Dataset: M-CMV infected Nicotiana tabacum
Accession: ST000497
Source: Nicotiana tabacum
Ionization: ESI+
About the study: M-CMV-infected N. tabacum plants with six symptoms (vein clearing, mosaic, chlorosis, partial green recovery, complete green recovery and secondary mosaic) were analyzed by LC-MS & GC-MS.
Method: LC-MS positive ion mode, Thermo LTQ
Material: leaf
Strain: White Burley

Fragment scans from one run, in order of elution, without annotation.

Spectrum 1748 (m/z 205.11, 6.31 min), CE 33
187.07 100
186.00 60
170.02 30
169.00 11
149.03 7
187.89 6
172.93 4

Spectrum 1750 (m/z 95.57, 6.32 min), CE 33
95.80 100
94.91 52

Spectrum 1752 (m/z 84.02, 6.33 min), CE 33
83.78 100
54.97 1

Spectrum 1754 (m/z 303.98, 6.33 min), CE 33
286.86 100
198.99 21
270.97 6
285.42 4
286.02 4
272.02 3
111.08 2

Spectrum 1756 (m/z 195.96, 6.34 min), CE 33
163.91 100
181.60 5
177.90 2
177.00 2

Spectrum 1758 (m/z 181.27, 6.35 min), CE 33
133.93 100
133.02 68
163.01 36
134.98 29
149.01 22
162.23 10
131.96 7
164.09 7
147.94 6
136.11 3
161.05 2

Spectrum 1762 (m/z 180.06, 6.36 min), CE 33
163.04 100
133.00 50
134.03 39
147.91 14
132.04 14
135.07 10
162.09 9
161.07 8
151.00 5
146.96 3
166.09 2
152.01 2
180.04 2

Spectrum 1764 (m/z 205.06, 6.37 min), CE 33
187.18 100
186.08 62
169.95 24
169.07 9
149.08 6
188.12 5
173.05 3
158.94 2

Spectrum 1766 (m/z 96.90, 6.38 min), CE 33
96.93 100
69.03 1

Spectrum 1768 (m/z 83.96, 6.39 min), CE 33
83.86 100

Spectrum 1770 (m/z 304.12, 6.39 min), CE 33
286.81 100
199.08 19
285.98 4
271.95 3
285.18 2

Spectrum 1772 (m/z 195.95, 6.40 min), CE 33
163.85 100
181.75 5

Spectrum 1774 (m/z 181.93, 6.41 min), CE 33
134.05 100
149.85 83
133.02 47
135.05 41
167.88 23
149.10 17
162.93 10
164.00 10
136.04 5
161.84 3
164.93 3
161.04 2

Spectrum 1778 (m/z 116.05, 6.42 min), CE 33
83.85 100
115.92 80
96.82 7
83.22 4
86.86 2

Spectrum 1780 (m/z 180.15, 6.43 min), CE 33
162.99 100
133.03 73
134.04 69
162.13 20
135.09 15
132.11 13
147.92 8
160.99 6
151.06 4
152.12 3
146.92 3
180.14 2

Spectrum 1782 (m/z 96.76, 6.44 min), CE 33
96.92 100
68.95 1

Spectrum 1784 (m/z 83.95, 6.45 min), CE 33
83.92 100

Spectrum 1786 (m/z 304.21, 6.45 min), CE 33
287.03 100
286.42 25
199.12 21
272.03 4
285.35 3
270.98 3

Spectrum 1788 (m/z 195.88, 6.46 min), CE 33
163.83 100
181.68 5

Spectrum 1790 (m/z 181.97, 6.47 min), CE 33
133.91 100
132.94 47
135.00 42
149.90 35
149.11 11
163.03 10
167.75 9
164.01 7
135.98 7
164.92 5
105.00 4
161.89 3

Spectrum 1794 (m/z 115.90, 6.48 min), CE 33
83.84 100
115.91 82
96.88 8
83.05 3
86.96 2

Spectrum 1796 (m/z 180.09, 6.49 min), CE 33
163.10 100
133.94 66
132.93 65
162.23 22
132.06 16
135.02 15
161.13 9
147.94 5
151.14 4
146.97 3
179.99 2
152.06 2
123.11 2
144.92 2

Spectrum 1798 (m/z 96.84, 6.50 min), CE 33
96.83 100
68.91 1
79.00 1

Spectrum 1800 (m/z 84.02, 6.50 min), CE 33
83.85 100

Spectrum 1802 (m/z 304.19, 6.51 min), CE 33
286.81 100
199.05 18
285.66 4

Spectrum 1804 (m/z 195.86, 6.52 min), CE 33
163.87 100
181.68 6

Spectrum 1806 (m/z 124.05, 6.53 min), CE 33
106.86 100
123.96 52
67.80 7
94.99 5

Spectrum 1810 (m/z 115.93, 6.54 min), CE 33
83.86 100
115.93 97
96.76 8
83.25 5
86.84 3

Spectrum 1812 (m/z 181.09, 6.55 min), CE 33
133.96 100
133.03 64
163.03 39
134.96 23
149.02 11
162.07 5
132.00 5
164.18 4
161.01 3
136.10 2

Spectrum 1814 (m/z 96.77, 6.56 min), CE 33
96.89 100
95.85 49
